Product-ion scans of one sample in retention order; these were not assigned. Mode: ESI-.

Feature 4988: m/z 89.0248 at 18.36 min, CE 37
72.2973,100.0 56.2467,65.3 89.0247,63.1 69.6905,60.2

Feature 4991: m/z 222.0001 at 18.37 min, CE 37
154.0127,100.0 71.0139,14.6 222.0007,10.5

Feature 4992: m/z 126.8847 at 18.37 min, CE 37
126.9052,100.0 127.0495,0.8

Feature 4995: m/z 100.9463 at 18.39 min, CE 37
100.9463,100.0 84.9514,4.5

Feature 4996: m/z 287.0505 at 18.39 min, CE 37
132.0306,100.0 88.0407,18.3 115.0040,6.3 287.0504,5.0 71.0141,3.5

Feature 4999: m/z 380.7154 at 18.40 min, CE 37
126.9054,100.0 380.7158,11.8

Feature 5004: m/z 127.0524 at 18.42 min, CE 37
126.9053,100.0

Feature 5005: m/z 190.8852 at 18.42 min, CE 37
190.8852,100.0 174.8904,39.6 115.6399,4.6 109.5005,4.4 116.5747,4.3 118.5317,4.1 117.6519,4.0 55.7691,3.9 95.2520,3.9

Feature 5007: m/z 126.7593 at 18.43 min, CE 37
126.9054,100.0

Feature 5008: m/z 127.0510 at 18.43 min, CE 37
126.9053,100.0 127.0486,0.6

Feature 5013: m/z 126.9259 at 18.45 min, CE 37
126.9054,100.0

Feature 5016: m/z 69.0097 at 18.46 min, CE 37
69.0098,100.0 52.6577,59.3

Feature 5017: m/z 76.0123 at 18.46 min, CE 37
76.0124,100.0 53.6037,15.0

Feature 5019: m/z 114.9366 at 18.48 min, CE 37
114.9367,100.0 71.0141,6.9 90.0247,3.8 54.0101,3.7 65.9533,3.4

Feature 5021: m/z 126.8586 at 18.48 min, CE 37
126.9054,100.0

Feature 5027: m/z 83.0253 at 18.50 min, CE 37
83.0254,100.0 71.2042,20.2 71.2082,10.2 79.4738,5.2 79.1394,4.9 80.6267,4.8 63.6843,4.7 79.8266,4.2

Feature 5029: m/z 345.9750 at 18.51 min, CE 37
100.9463,100.0 73.5544,22.6 89.5346,22.3 130.1150,21.8 64.6041,21.2 341.0349,20.6 72.6779,20.2 119.5766,20.1 62.5148,19.7 50.8690,19.7

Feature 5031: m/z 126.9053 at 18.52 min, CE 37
126.9054,100.0

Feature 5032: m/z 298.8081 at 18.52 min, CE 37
126.9051,100.0 82.0039,27.9 94.5189,24.2 220.6123,23.2 190.6145,22.7 56.4967,22.6 66.3021,22.2

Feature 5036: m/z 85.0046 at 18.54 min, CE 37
85.0045,100.0 72.0208,28.3 72.0172,19.5 56.9102,14.5

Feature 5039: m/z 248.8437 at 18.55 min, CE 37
98.9492,100.0 248.8438,19.1 126.9051,10.3 112.9860,9.4

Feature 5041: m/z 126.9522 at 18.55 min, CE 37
126.9054,100.0 126.7568,1.2 127.0487,1.1

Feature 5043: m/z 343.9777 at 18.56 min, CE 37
98.9493,100.0 73.3259,7.4 59.2728,7.3 171.6270,6.5 261.5773,6.4 58.2989,6.3 200.5056,6.2 70.3003,5.8 63.8728,5.8 91.3973,5.7

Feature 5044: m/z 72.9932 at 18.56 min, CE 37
72.9933,100.0 69.7314,50.0 56.9117,47.3 55.2908,46.3 56.9085,40.3

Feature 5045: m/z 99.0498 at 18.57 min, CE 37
82.9544,100.0 99.0486,20.7

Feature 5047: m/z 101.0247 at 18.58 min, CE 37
84.9515,100.0

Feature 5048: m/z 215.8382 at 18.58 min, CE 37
215.8384,100.0 126.9054,50.1 173.0937,2.7 133.1116,2.6 74.0863,2.6

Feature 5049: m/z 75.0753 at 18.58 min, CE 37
72.9934,100.0

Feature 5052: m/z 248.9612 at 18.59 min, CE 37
98.9494,100.0 126.9056,11.3 112.9859,7.2

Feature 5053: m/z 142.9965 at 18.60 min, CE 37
75.0089,100.0 57.3936,21.0 102.3075,19.4 103.4113,18.4 69.2595,18.3 65.8735,18.3

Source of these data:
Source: Mus musculus
Acquired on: Thermo Q Exactive Plus Orbitrap
Study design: Primary hepatocytes from GLS2 knockout and wild-type mice were compared after a glutamine-free period and 60 min of glutamine resupply. The aim was to find metabolite features altered by GLS2 loss and to test a retention time prediction model for identifying them.
Preparation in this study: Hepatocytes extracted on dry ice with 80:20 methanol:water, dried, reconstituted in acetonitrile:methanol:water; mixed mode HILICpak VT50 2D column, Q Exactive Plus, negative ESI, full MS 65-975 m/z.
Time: 60 min after glutamine
Material: primary hepatocytes
Genotype: wild type
Treatment: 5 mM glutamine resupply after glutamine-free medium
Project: GLS2KO vs WT mouse hepatocytes
